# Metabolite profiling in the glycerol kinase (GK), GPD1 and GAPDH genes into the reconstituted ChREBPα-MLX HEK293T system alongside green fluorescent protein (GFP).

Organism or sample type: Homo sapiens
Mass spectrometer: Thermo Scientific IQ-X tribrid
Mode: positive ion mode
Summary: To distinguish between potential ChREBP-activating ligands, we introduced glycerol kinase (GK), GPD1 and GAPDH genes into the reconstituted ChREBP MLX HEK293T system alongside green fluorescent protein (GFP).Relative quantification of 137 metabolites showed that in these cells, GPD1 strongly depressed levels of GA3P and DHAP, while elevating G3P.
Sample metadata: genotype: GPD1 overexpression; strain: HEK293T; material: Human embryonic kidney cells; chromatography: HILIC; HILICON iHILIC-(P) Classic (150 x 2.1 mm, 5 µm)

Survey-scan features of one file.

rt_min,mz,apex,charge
5.48,310.177,1.2e5,-
5.48,245.150,1.1e5,-
5.48,194.154,1.1e5,-
5.48,158.154,1.0e5,-
5.48,332.183,1.0e5,-
5.48,88.076,1.0e5,-
5.48,175.072,9.8e4,-
5.48,371.317,9.6e4,-
5.48,244.080,9.5e4,-
5.48,378.134,8.6e4,-
5.48,212.165,8.4e4,-
5.48,354.134,8.4e4,-
5.48,173.129,8.3e4,-
5.48,310.202,8.2e4,-
5.48,237.124,7.9e4,-
5.48,386.230,7.7e4,-
5.48,120.102,7.5e4,-
5.48,160.043,7.5e4,-
5.48,262.111,7.4e4,-
5.48,172.097,7.3e4,-
5.48,156.077,6.6e4,-
5.48,252.049,6.6e4,-
5.48,367.199,6.4e4,-
5.48,226.119,6.1e4,-
5.48,165.114,5.9e4,-
5.48,365.208,5.8e4,-
5.48,400.245,5.6e4,-
5.48,294.156,5.3e4,-
5.48,125.000,5.2e4,-
5.48,117.102,4.7e4,-
5.48,127.087,4.5e4,-
5.48,350.183,4.5e4,-
5.48,105.110,4.1e4,-
5.48,232.064,3.8e4,-
5.48,240.143,3.8e4,-
5.48,248.113,3.7e4,-
5.51,188.129,9.2e4,-
5.51,145.097,7.1e4,-
5.51,182.118,4.4e4,-
5.51,215.103,3.9e4,-
5.53,267.109,4.2e5,-
5.53,266.056,1.6e5,-
5.53,227.103,6.3e4,-
5.53,184.043,5.0e4,-
5.56,243.038,6.4e5,1
5.56,227.064,5.4e5,1
5.56,239.106,4.7e5,-
5.56,282.049,2.2e5,-
5.56,219.098,1.8e5,-
5.56,158.084,1.8e5,-
5.56,413.143,1.2e5,-
5.56,266.075,6.0e4,-
5.56,240.124,5.5e4,-
5.56,170.081,4.1e4,-
5.58,104.107,6.7e5,-
5.58,132.077,4.3e5,-
5.58,174.124,3.2e5,-
5.58,132.081,2.1e5,-
5.58,219.077,1.4e5,-
5.58,162.113,1.1e5,-
5.58,409.173,9.2e4,-
5.58,76.039,9.2e4,-
5.58,249.061,9.0e4,-
5.58,487.180,8.2e4,-
5.58,158.060,7.5e4,-
5.58,118.065,7.1e4,-
5.58,458.155,6.8e4,-
5.58,80.948,6.5e4,-
5.58,217.069,6.1e4,-
5.58,177.076,5.3e4,-
5.58,201.066,4.6e4,-
5.58,160.076,4.5e4,-
5.58,455.182,4.2e4,-
5.58,348.069,4.0e4,-
5.58,344.182,3.8e4,-
5.61,187.072,3.8e5,-
5.61,175.087,3.0e5,1
5.61,127.123,2.9e5,-
5.61,146.060,2.7e5,-
5.61,206.095,2.6e5,-
5.61,157.076,1.9e5,-
5.61,227.079,1.5e5,-
5.61,265.035,1.4e5,-
5.61,84.081,1.4e5,-
5.61,409.188,1.2e5,-
5.61,163.072,9.8e4,-
5.61,281.009,9.7e4,-
5.61,201.087,8.8e4,-
5.61,331.097,8.4e4,-
5.61,144.081,7.8e4,-
5.61,345.178,7.7e4,-
5.61,673.341,6.6e4,-
5.61,195.123,6.5e4,-
5.61,283.033,5.8e4,-
5.61,267.059,5.7e4,-
5.61,230.093,5.6e4,-
5.61,191.082,5.2e4,-
5.61,145.061,4.9e4,-
5.61,257.114,4.4e4,-
5.63,221.092,5.7e5,-
5.63,285.120,2.6e5,-
5.63,245.077,2.5e5,-
5.63,275.172,1.4e5,-
5.63,227.114,8.3e4,-
5.63,209.056,7.4e4,-
5.63,237.087,6.5e4,-
5.63,289.140,4.2e4,-
5.63,149.024,4.0e4,-
5.66,246.109,2.5e5,-
5.66,295.129,1.4e5,1
5.66,188.079,1.2e5,-
5.66,126.055,1.1e5,-
5.66,273.049,1.0e5,-
5.66,132.108,4.0e4,-
5.69,262.129,6.8e5,1
5.69,239.139,2.3e5,-
5.69,169.097,1.9e5,-
5.69,162.022,1.7e5,-
5.69,104.073,1.5e5,-
5.69,148.061,9.1e4,-
5.69,103.050,8.8e4,-
5.69,332.074,5.3e4,-
5.69,252.090,4.2e4,-
5.69,212.111,3.7e4,-
5.69,449.225,3.6e4,-
5.69,188.092,3.6e4,-
5.71,160.061,1.1e5,-
5.71,134.081,1.1e5,-
5.71,230.114,6.7e4,-
5.71,88.039,5.0e4,-
5.74,111.055,4.5e5,-
5.74,196.097,2.0e5,-
5.74,112.896,1.8e5,-
5.74,114.893,5.9e4,-
5.74,153.041,5.3e4,-
5.74,157.069,4.4e4,-
5.76,179.041,4.9e5,-
5.76,177.044,4.7e5,-
5.76,499.058,3.5e5,-
5.76,192.033,2.9e5,-
5.76,338.051,2.9e5,-
5.76,261.091,2.8e5,-
5.76,660.065,2.7e5,-
5.76,707.077,2.7e5,-
5.76,444.058,2.4e5,-
5.76,446.055,2.4e5,-
5.76,285.048,2.4e5,-
5.76,497.061,2.4e5,-
5.76,501.055,2.3e5,-
5.76,340.048,2.3e5,-
5.76,607.062,2.3e5,-
5.76,88.112,2.0e5,-
5.76,217.082,1.8e5,-
5.76,215.139,1.8e5,-
5.76,336.054,1.7e5,-
5.76,208.170,1.7e5,1
5.76,448.052,1.6e5,-
5.76,181.038,1.5e5,-
5.76,279.094,1.5e5,-
5.76,287.045,1.5e5,-
5.76,721.056,1.4e5,-
5.76,550.065,1.4e5,-
5.76,283.051,1.3e5,-
5.76,503.052,1.3e5,-
5.76,391.055,1.2e5,-
5.76,202.181,1.1e5,-
5.76,115.070,1.0e5,-
5.76,207.124,1.0e5,-
5.76,121.966,1.0e5,-
5.76,732.000,1.0e5,-
5.76,308.092,1.0e5,-
5.76,733.997,9.9e4,-
5.76,551.063,9.9e4,-
5.76,210.077,9.8e4,-
5.76,342.045,9.6e4,-
5.76,393.052,9.4e4,-
5.76,421.202,9.3e4,-
5.76,495.064,9.1e4,-
5.76,234.098,9.1e4,-
5.76,182.191,8.9e4,-
5.76,367.151,8.6e4,-
5.76,114.055,8.5e4,-
5.76,735.995,8.1e4,-
5.76,874.075,8.1e4,1
5.76,327.167,7.9e4,-
5.76,358.198,7.8e4,-
5.76,172.153,7.6e4,-
5.76,240.098,7.2e4,-
5.76,442.061,7.1e4,-
5.76,166.098,6.8e4,-
5.76,298.023,6.2e4,-
5.76,146.118,6.1e4,-
5.76,82.053,5.7e4,-
5.76,318.301,5.3e4,-
5.76,872.078,5.3e4,-
5.76,79.229,5.1e4,-
5.76,241.082,5.1e4,-
5.76,133.080,5.1e4,-
5.76,395.049,5.0e4,-
5.76,296.065,4.9e4,-
